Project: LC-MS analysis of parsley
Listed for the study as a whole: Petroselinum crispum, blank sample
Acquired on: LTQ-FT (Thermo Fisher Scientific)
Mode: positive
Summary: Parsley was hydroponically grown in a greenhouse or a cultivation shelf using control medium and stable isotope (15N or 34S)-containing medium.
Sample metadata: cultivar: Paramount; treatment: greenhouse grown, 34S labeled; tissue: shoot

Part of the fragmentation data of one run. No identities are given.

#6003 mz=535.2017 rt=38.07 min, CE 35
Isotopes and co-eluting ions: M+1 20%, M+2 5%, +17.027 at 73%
287.131 (100)
329.005 (18)
355.185 (51)
356.144 (49)
372.227 (24)
372.970 (26)
482.195 (64)
499.200 (20)
516.515 (29)
517.220 (60)

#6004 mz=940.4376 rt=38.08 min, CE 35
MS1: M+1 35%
270.999 (57)
642.564 (62)
759.958 (100)
778.368 (48)
817.038 (36)
830.448 (33)
922.229 (48)

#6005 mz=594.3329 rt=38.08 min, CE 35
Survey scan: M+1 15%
341.111 (13)
415.147 (100)

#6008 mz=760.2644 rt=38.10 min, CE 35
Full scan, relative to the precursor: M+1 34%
287.714 (29)
415.926 (24)
430.861 (28)
438.058 (32)
503.781 (25)
511.500 (38)
628.076 (27)
683.982 (51)
710.426 (49)
742.335 (100)

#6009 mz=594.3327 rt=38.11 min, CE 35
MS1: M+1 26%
341.266 (11)
415.179 (100)

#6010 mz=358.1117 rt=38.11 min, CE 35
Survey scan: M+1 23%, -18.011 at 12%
270.965 (4)
286.223 (9)
312.264 (20)
328.351 (5)
340.397 (100)
342.170 (5)
344.107 (4)

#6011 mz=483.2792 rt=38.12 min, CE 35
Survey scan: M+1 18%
267.202 (5)
285.135 (16)
303.127 (17)
321.222 (100)
465.159 (5)

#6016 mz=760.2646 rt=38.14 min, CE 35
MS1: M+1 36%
316.389 (41)
422.039 (44)
466.524 (97)
568.353 (48)
670.510 (100)
699.595 (44)
724.417 (42)
725.304 (67)
729.082 (63)
742.269 (76)

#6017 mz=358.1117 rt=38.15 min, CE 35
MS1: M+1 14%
165.042 (9)
185.112 (16)
249.269 (12)
296.186 (14)
312.145 (19)
322.138 (18)
328.089 (8)
330.170 (12)
339.817 (100)
341.383 (13)

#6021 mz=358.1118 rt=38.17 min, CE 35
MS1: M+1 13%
160.198 (4)
271.072 (5)
312.237 (4)
322.324 (9)
340.333 (100)

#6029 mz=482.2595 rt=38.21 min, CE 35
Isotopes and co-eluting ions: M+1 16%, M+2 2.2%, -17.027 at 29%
237.019 (11)
275.144 (12)
314.352 (11)
315.114 (13)
423.300 (23)
424.412 (100)
436.532 (10)
437.214 (11)
464.252 (83)
465.099 (14)

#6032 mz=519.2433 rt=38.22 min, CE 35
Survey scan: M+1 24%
189.138 (4)
247.034 (9)
253.080 (67)
254.219 (100)
271.125 (17)
306.895 (33)
432.494 (4)
501.182 (20)
501.963 (4)

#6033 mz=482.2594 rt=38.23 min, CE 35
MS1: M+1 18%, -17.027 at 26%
274.979 (11)
302.779 (16)
314.923 (12)
319.833 (17)
332.825 (53)
423.716 (33)
424.402 (64)
446.031 (24)
464.140 (100)
464.905 (40)

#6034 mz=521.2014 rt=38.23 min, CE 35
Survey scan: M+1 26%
195.162 (6)
253.111 (10)
311.113 (5)
341.156 (100)
342.247 (22)
358.835 (5)
371.131 (6)
502.582 (5)
503.320 (26)
504.495 (5)

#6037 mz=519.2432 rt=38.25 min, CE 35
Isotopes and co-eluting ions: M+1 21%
239.260 (7)
246.976 (7)
253.109 (82)
254.073 (100)
271.144 (21)
307.036 (17)
386.965 (5)
501.477 (20)

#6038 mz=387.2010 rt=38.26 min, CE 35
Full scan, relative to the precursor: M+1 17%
166.978 (100)
192.989 (19)
211.109 (20)
225.035 (13)
314.327 (12)
315.279 (8)
323.092 (9)
329.305 (12)
343.371 (18)
369.174 (11)

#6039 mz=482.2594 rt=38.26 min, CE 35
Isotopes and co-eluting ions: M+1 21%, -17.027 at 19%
303.208 (29)
314.768 (32)
320.324 (27)
332.749 (52)
401.122 (27)
423.401 (45)
446.398 (31)
447.240 (38)
464.141 (100)
464.984 (40)

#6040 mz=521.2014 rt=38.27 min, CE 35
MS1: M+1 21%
195.027 (8)
255.143 (6)
311.133 (5)
341.125 (100)
342.274 (21)
353.017 (9)
359.002 (6)
371.157 (11)
502.714 (7)
503.331 (26)

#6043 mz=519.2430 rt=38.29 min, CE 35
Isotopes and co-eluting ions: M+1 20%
247.070 (5)
253.061 (100)
254.036 (85)
271.110 (31)
307.085 (15)
357.273 (4)
374.809 (5)
457.336 (4)
501.352 (14)
502.230 (9)

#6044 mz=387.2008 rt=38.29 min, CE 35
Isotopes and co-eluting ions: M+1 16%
167.076 (100)
206.979 (8)
211.084 (24)
225.175 (16)
303.331 (8)
325.151 (9)
327.269 (10)
343.256 (14)
368.314 (16)
369.304 (8)

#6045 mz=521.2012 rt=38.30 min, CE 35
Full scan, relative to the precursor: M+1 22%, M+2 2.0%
195.071 (10)
234.875 (7)
273.031 (9)
341.167 (100)
342.264 (24)
353.010 (7)
358.719 (7)
371.172 (19)
372.449 (6)
503.171 (44)

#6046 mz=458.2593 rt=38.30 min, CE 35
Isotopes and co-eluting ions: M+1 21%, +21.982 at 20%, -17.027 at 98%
259.041 (13)
306.232 (32)
325.106 (17)
329.085 (15)
396.212 (19)
400.137 (13)
414.346 (16)
415.245 (17)
427.059 (22)
440.090 (100)

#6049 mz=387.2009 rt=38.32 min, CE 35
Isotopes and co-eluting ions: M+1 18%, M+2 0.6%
166.905 (97)
193.020 (39)
207.129 (38)
210.870 (100)
224.984 (52)
340.308 (48)
341.286 (62)
343.421 (29)
359.129 (49)
368.712 (33)

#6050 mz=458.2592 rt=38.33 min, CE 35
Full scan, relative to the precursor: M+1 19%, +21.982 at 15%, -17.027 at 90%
190.143 (17)
306.162 (48)
325.978 (21)
358.101 (9)
377.432 (16)
397.220 (30)
399.142 (15)
412.024 (19)
440.221 (100)
441.187 (15)

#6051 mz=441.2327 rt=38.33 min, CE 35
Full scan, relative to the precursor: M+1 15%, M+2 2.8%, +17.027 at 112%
157.074 (20)
220.810 (24)
239.983 (52)
309.041 (61)
367.839 (19)
375.187 (41)
399.058 (21)
405.366 (32)
423.197 (100)
424.316 (18)

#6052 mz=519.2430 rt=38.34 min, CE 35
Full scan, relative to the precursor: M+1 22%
191.034 (6)
195.132 (17)
253.022 (9)
254.119 (9)
255.076 (7)
341.253 (100)
353.147 (9)
371.206 (30)
396.831 (9)
502.177 (8)

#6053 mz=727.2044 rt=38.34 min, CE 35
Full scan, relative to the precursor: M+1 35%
271.185 (55)
317.097 (77)
433.083 (100)
479.017 (82)
547.211 (6)
565.056 (21)
595.057 (78)

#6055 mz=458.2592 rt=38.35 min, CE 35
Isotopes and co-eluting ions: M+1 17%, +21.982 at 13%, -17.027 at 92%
278.342 (12)
282.197 (13)
287.930 (12)
296.344 (11)
301.216 (14)
306.250 (24)
414.055 (23)
422.254 (17)
440.215 (100)
441.223 (32)

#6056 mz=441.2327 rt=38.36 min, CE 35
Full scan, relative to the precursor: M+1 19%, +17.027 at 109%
175.018 (41)
261.063 (19)
279.293 (24)
291.266 (22)
309.058 (43)
312.365 (22)
321.211 (22)
375.447 (15)
387.344 (36)
423.293 (100)

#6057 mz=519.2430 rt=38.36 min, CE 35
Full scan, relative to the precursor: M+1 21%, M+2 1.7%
190.952 (8)
195.099 (15)
253.126 (7)
255.156 (13)
272.079 (8)
341.113 (100)
352.959 (10)
371.228 (58)
397.040 (8)
502.358 (10)

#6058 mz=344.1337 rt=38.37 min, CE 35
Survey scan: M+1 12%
147.111 (26)
165.053 (100)
181.881 (37)
298.121 (25)
302.261 (18)
314.046 (19)
315.280 (42)
326.286 (64)
327.007 (35)
334.687 (18)

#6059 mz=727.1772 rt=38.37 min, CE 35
271.042 (39)
317.086 (91)
433.063 (69)
479.056 (100)
547.155 (5)
565.047 (25)
595.042 (56)

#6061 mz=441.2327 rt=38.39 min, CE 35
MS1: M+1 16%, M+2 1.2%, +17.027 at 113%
156.950 (27)
174.135 (21)
175.156 (44)
279.147 (17)
309.125 (38)
320.306 (14)
368.288 (21)
375.131 (100)
423.087 (36)
423.939 (14)

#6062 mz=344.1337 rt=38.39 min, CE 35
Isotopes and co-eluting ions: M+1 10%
146.901 (8)
164.913 (73)
308.988 (5)
324.973 (4)
326.652 (100)

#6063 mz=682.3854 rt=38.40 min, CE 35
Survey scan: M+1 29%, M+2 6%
503.149 (100)

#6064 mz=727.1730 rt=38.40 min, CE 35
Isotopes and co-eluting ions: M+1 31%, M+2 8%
271.090 (25)
317.136 (92)
359.202 (5)
433.151 (46)
479.075 (100)
547.164 (6)
565.100 (25)
595.243 (29)

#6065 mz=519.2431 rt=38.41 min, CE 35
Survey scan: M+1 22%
160.951 (9)
195.152 (10)
253.101 (9)
272.222 (9)
325.102 (9)
341.058 (95)
353.182 (10)
358.219 (8)
371.156 (100)
502.199 (18)

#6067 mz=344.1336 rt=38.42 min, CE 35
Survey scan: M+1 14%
147.034 (11)
162.945 (4)
164.955 (100)
308.875 (7)

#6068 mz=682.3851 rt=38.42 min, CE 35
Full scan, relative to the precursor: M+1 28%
503.174 (100)

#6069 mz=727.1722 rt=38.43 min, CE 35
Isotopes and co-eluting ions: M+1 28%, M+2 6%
271.189 (18)
317.130 (97)
433.141 (28)
479.127 (100)
547.189 (6)
565.036 (23)
595.096 (23)

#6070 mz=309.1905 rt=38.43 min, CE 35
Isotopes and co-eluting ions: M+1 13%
136.959 (47)
146.971 (100)
164.984 (64)
189.154 (26)
249.035 (59)
253.230 (41)
263.195 (51)
277.183 (27)
291.149 (99)
294.206 (36)

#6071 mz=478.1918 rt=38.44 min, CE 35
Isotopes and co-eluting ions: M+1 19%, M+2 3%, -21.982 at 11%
144.859 (10)
162.903 (25)
284.892 (11)
302.919 (9)
320.186 (24)
320.877 (100)
338.204 (15)
338.895 (73)
355.981 (6)
460.347 (11)

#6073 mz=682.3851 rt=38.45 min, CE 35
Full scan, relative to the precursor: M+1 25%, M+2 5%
503.205 (100)

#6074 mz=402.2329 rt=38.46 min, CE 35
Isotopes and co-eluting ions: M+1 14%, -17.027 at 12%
385.151 (100)

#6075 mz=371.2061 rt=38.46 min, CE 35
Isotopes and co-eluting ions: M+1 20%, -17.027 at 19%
132.894 (27)
177.172 (29)
203.042 (100)
209.099 (43)
283.248 (33)
325.131 (59)
327.086 (33)
343.046 (31)
353.141 (92)
356.149 (27)

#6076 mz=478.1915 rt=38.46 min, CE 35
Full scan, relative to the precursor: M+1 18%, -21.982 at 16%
144.991 (8)
162.838 (23)
284.849 (14)
302.218 (4)
302.971 (6)
320.107 (18)
320.887 (100)
338.280 (11)
338.980 (62)
460.434 (9)

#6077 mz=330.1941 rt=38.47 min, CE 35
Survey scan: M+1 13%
154.182 (17)
209.047 (73)
240.146 (18)
240.895 (30)
256.287 (30)
264.316 (32)
284.106 (28)
285.094 (22)
286.348 (34)
311.834 (100)

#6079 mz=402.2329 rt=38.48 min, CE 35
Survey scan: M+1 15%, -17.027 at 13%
385.114 (100)

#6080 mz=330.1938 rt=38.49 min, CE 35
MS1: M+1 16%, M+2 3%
167.950 (10)
169.981 (8)
208.971 (20)
240.032 (14)
284.221 (31)
285.165 (10)
303.150 (7)
312.273 (100)
313.204 (26)
321.152 (19)

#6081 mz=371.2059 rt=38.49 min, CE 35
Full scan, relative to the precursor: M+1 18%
191.135 (32)
203.098 (24)
208.991 (70)
225.065 (70)
276.931 (23)
301.259 (19)
335.021 (26)
341.212 (20)
348.292 (22)
353.330 (100)

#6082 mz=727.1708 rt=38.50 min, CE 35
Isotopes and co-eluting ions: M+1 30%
317.081 (100)
318.094 (95)
359.052 (9)
360.109 (8)
433.170 (6)
479.059 (48)
480.051 (77)
548.197 (12)
565.029 (12)
566.141 (26)

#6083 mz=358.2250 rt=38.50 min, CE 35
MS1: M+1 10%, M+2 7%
196.034 (13)
197.194 (6)
231.227 (5)
295.301 (42)
298.728 (14)
313.146 (17)
314.368 (8)
322.042 (6)
330.186 (9)
340.409 (100)

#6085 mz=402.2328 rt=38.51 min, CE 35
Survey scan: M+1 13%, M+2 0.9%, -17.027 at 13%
385.103 (100)

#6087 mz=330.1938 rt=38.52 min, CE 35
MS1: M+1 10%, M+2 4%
137.112 (41)
228.985 (51)
251.087 (62)
270.204 (94)
284.175 (64)
288.890 (42)
294.313 (100)
298.368 (34)
302.256 (56)
311.140 (66)

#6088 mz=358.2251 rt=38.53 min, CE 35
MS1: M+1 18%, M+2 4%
106.143 (35)
207.095 (29)
295.179 (100)
297.040 (36)
298.278 (31)
312.359 (25)
314.346 (36)
316.317 (40)
322.228 (25)
344.275 (25)

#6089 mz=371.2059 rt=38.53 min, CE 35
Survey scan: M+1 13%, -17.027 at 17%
177.214 (30)
191.230 (25)
209.111 (100)
224.988 (90)
297.336 (40)
325.317 (48)
327.172 (33)
349.738 (26)
353.241 (35)
356.097 (36)

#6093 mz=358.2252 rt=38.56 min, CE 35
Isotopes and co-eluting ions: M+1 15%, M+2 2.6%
164.899 (8)
201.909 (9)
286.325 (7)
295.061 (32)
299.169 (13)
307.228 (9)
312.050 (7)
316.243 (8)
340.330 (100)
344.207 (21)

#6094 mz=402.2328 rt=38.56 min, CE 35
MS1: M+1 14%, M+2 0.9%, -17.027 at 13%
385.115 (36)
386.252 (100)

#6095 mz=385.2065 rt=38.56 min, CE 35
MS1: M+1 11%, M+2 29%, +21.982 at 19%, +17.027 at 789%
133.004 (45)
147.060 (24)
177.134 (30)
191.022 (34)
235.113 (42)
279.115 (42)
296.975 (15)
339.052 (32)
341.109 (21)
367.146 (100)

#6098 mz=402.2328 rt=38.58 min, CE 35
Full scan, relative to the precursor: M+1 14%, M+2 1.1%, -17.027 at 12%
385.147 (37)
386.155 (100)

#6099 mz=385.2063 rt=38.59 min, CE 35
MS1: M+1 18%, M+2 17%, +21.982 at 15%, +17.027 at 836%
132.964 (28)
146.972 (18)
177.019 (34)
190.959 (31)
235.091 (52)
279.059 (43)
297.085 (17)
339.123 (38)
341.238 (15)
367.039 (100)

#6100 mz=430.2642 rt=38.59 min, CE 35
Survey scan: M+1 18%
367.195 (10)
385.159 (100)

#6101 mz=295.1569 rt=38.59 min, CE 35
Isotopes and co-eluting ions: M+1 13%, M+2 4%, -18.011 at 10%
188.913 (4)
249.070 (4)
277.019 (100)

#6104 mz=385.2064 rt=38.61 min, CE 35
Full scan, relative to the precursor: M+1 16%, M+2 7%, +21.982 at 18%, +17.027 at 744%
133.010 (48)
147.004 (14)
177.035 (30)
190.992 (40)
235.105 (42)
251.118 (27)
279.050 (46)
297.161 (20)
339.198 (24)
367.146 (100)

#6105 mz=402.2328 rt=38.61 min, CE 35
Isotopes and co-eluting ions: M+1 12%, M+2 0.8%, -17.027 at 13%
385.112 (47)
386.243 (100)

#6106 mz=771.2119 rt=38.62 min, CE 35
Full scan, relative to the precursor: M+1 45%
271.056 (100)

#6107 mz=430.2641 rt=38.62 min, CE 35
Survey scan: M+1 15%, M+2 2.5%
367.160 (8)
385.203 (100)

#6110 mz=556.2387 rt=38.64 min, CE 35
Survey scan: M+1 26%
311.008 (17)
323.094 (23)
341.069 (47)
358.282 (4)
358.893 (10)
503.266 (6)
519.508 (9)
520.178 (15)
520.907 (100)

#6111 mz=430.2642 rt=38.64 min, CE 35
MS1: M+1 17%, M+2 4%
367.110 (9)
385.155 (100)

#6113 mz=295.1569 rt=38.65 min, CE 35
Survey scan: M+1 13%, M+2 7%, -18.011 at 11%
276.985 (100)
280.248 (5)

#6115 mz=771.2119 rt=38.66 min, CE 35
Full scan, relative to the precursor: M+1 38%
271.073 (100)

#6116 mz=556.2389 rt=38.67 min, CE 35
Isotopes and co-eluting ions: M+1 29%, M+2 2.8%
311.112 (11)
323.201 (21)
341.115 (45)
358.944 (11)
503.062 (8)
520.162 (28)
520.868 (100)
538.248 (7)

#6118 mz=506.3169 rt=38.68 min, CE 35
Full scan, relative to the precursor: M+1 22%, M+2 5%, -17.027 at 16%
489.290 (100)

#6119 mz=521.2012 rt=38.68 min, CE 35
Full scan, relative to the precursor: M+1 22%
281.133 (27)
372.364 (13)
390.028 (23)
403.345 (15)
411.144 (83)
447.066 (13)
458.980 (29)
469.125 (100)
478.135 (13)
485.426 (13)

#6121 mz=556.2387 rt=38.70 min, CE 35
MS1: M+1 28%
311.097 (10)
323.179 (18)
341.088 (39)
358.291 (6)
359.029 (10)
503.016 (5)
519.871 (15)
520.791 (100)

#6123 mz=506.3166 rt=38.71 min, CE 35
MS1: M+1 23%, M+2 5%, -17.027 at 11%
489.203 (100)

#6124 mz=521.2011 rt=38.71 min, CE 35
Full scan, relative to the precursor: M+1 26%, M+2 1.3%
342.202 (42)
372.328 (41)
403.210 (51)
410.785 (65)
445.215 (40)
455.834 (46)
469.324 (43)
503.977 (100)
504.672 (43)
513.117 (82)

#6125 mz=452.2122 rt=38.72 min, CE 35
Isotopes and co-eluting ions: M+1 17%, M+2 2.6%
133.109 (21)
151.015 (9)
249.022 (19)
277.153 (10)
288.351 (9)
381.137 (14)
398.798 (66)
416.281 (31)
417.056 (100)
434.334 (37)

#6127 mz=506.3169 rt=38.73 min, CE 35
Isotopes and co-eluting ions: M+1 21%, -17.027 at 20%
489.238 (100)

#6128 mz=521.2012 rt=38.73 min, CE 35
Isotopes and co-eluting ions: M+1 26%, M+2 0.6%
333.106 (16)
346.194 (16)
360.265 (10)
371.344 (15)
372.159 (16)
410.443 (14)
469.044 (100)
486.196 (20)
504.204 (22)
505.203 (10)

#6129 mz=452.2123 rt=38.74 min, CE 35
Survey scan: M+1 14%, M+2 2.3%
133.018 (12)
151.055 (9)
249.185 (11)
288.254 (9)
290.035 (6)
399.266 (18)
416.179 (10)
416.978 (100)
434.163 (19)
435.016 (7)

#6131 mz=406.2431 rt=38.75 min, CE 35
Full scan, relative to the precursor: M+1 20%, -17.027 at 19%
349.271 (100)

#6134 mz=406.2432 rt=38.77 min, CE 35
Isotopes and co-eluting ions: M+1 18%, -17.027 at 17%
349.232 (100)

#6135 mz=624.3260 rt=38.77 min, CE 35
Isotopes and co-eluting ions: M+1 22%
191.048 (7)
278.961 (5)
367.129 (7)
409.059 (100)
570.883 (35)

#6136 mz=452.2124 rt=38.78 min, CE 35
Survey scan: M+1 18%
133.094 (18)
150.924 (13)
248.887 (23)
290.325 (11)
358.806 (9)
398.418 (10)
399.112 (36)
416.312 (51)
417.131 (100)
434.312 (36)

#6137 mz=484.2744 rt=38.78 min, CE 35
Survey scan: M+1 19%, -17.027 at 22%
287.298 (12)
305.244 (10)
312.921 (7)
315.092 (9)
322.155 (17)
335.070 (8)
438.909 (7)
448.361 (24)
466.311 (100)
467.273 (22)

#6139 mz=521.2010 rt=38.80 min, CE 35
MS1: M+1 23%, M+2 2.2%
273.139 (100)
341.122 (49)
342.167 (13)
359.090 (43)
371.145 (26)
372.255 (39)
389.059 (11)
485.292 (19)
503.130 (92)
512.410 (12)

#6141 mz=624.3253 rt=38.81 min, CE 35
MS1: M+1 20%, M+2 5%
190.975 (8)
279.030 (5)
367.007 (8)
409.060 (100)
570.869 (38)

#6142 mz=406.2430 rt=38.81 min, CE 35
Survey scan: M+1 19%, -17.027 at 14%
349.291 (100)

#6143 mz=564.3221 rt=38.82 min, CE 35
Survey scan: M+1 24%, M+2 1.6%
385.149 (100)

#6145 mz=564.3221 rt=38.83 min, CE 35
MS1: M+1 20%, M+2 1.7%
385.149 (100)

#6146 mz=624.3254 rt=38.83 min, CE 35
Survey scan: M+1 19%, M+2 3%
190.997 (7)
278.971 (4)
367.010 (7)
409.016 (100)
570.856 (30)

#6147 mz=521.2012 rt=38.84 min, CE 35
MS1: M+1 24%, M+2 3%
273.160 (100)
311.088 (13)
341.157 (22)
359.317 (17)
371.096 (29)
372.248 (14)
381.086 (14)
485.182 (25)
502.577 (19)
503.264 (32)

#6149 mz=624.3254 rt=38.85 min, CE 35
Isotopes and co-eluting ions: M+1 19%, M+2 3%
191.047 (6)
301.087 (18)
409.038 (37)
410.140 (100)
463.133 (10)
487.067 (7)
571.193 (8)
572.126 (43)
589.191 (11)
607.245 (23)

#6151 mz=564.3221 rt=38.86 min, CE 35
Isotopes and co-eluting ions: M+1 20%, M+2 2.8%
385.148 (100)

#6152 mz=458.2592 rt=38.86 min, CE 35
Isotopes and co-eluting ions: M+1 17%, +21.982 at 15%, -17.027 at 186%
150.974 (25)
209.994 (24)
279.170 (16)
368.320 (17)
411.913 (15)
414.241 (78)
430.231 (19)
435.958 (18)
440.417 (100)
441.284 (25)

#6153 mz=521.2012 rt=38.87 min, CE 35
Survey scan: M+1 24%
273.084 (100)
311.079 (11)
315.193 (16)
341.160 (38)
359.192 (18)
371.271 (17)
372.301 (11)
389.098 (21)
485.430 (21)
503.093 (45)

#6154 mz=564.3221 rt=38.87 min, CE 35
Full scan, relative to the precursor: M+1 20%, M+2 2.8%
385.161 (100)

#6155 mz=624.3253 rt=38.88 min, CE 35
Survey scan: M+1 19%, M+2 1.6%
191.138 (5)
192.156 (4)
301.168 (5)
368.062 (8)
409.058 (35)
410.105 (100)
571.020 (7)
572.003 (36)
607.200 (10)

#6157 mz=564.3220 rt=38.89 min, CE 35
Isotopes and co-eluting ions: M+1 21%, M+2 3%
385.160 (100)
386.284 (6)
